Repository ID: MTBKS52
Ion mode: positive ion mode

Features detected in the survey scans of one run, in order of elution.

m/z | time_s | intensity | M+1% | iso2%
104.058 | 85 | 2.9e1 | - | -
246.995 | 86 | 1.6e1 | - | -
123.063 | 86 | 7.1e0 | - | -
263.017 | 86 | 1.2e1 | - | -
193.935 | 86 | 6.1e0 | - | -
135.953 | 87 | 9.1e0 | - | -
152.066 | 87 | 9.1e0 | - | -
257.958 | 88 | 1.5e1 | - | -
431.964 | 88 | 1.4e1 | - | -
664.134 | 88 | 9.1e0 | - | -
443.979 | 88 | 1.9e1 | - | -
256.945 | 88 | 6.1e0 | - | -
115.042 | 89 | 8.1e0 | - | -
247.139 | 89 | 3.2e1 | - | -
187.030 | 89 | 3.1e1 | - | -
170.028 | 89 | 2.1e1 | - | -
102.096 | 89 | 2.0e1 | - | -
123.013 | 89 | 1.4e1 | - | -
403.990 | 89 | 7.1e0 | - | -
450.985 | 90 | 4.3e1 | - | -
406.156 | 90 | 3.5e1 | - | -
453.007 | 90 | 2.6e1 | - | -
673.199 | 90 | 3.4e1 | - | -
231.000 | 90 | 3.2e1 | - | -
215.026 | 90 | 3.0e1 | - | -
338.196 | 90 | 2.2e1 | - | -
365.999 | 90 | 1.6e1 | - | -
106.052 | 90 | 9.1e0 | - | -
191.978 | 90 | 8.1e0 | - | -
335.954 | 91 | 2.6e1 | - | -
201.966 | 91 | 2.4e1 | - | -
297.099 | 91 | 5.1e0 | - | -
188.098 | 92 | 1.1e1 | - | -
133.058 | 92 | 5.1e0 | - | -
158.968 | 93 | 2.3e1 | - | -
128.955 | 93 | 1.5e1 | - | -
246.161 | 93 | 8.1e0 | - | -
256.140 | 93 | 2.9e1 | - | -
166.077 | 93 | 1.2e1 | - | -
185.950 | 93 | 1.1e1 | - | -
145.967 | 93 | 6.1e0 | - | -
287.978 | 94 | 1.0e1 | - | -
127.042 | 94 | 7.1e0 | - | -
185.980 | 95 | 1.0e1 | - | -
391.984 | 95 | 5.1e0 | - | -
115.972 | 96 | 6.1e0 | - | -
231.976 | 96 | 4.1e0 | - | -
381.090 | 96 | 1.5e1 | - | -
145.932 | 96 | 5.3e0 | - | -
104.108 | 97 | 8.2e0 | - | -
135.957 | 97 | 5.1e0 | - | -
361.987 | 97 | 4.1e0 | - | -
102.094 | 97 | 1.9e1 | - | -
113.971 | 98 | 3.0e1 | - | -
228.978 | 99 | 1.6e1 | - | -
104.111 | 99 | 1.1e1 | - | -
350.981 | 99 | 6.1e0 | - | -
152.078 | 99 | 5.2e0 | - | -
111.037 | 99 | 5.1e0 | - | -
155.011 | 100 | 1.7e1 | - | -
166.066 | 100 | 3.3e1 | - | -
145.966 | 100 | 1.0e1 | - | -
127.047 | 101 | 1.4e1 | - | -
124.049 | 101 | 1.8e1 | - | -
185.959 | 102 | 1.6e1 | - | -
100.942 | 103 | 4.1e0 | - | -
169.025 | 104 | 6.1e0 | - | -
121.072 | 105 | 1.8e1 | - | -
135.947 | 105 | 9.1e0 | - | -
186.962 | 105 | 8.8e0 | - | -
643.175 | 105 | 1.8e1 | - | -
128.960 | 106 | 1.9e1 | - | -
157.014 | 106 | 5.7e0 | - | -
102.096 | 107 | 2.0e1 | - | -
117.942 | 107 | 1.2e1 | - | -
139.965 | 107 | 1.0e1 | - | -
242.993 | 107 | 5.1e0 | - | -
143.966 | 108 | 2.0e1 | - | -
135.953 | 108 | 9.1e0 | - | -
172.069 | 108 | 1.0e1 | - | -
149.957 | 110 | 6.1e0 | - | -
245.081 | 111 | 1.7e1 | - | -
201.967 | 111 | 6.4e0 | - | -
103.096 | 111 | 5.1e0 | - | -
158.967 | 111 | 3.4e1 | - | -
102.135 | 111 | 6.1e0 | - | -
128.956 | 112 | 1.9e1 | - | -
143.039 | 112 | 5.1e0 | - | -
148.065 | 112 | 9.1e0 | - | -
130.973 | 113 | 1.9e1 | - | -
335.986 | 113 | 4.1e0 | - | -
298.578 | 114 | 3.1e1 | - | -
119.056 | 114 | 3.1e1 | - | -
159.033 | 114 | 1.7e1 | - | -
104.114 | 114 | 4.1e0 | - | -
269.171 | 114 | 3.2e1 | - | -
145.983 | 115 | 5.1e0 | - | -
155.010 | 116 | 2.2e1 | - | -
114.981 | 116 | 6.8e0 | - | -
189.131 | 116 | 2.3e1 | - | -
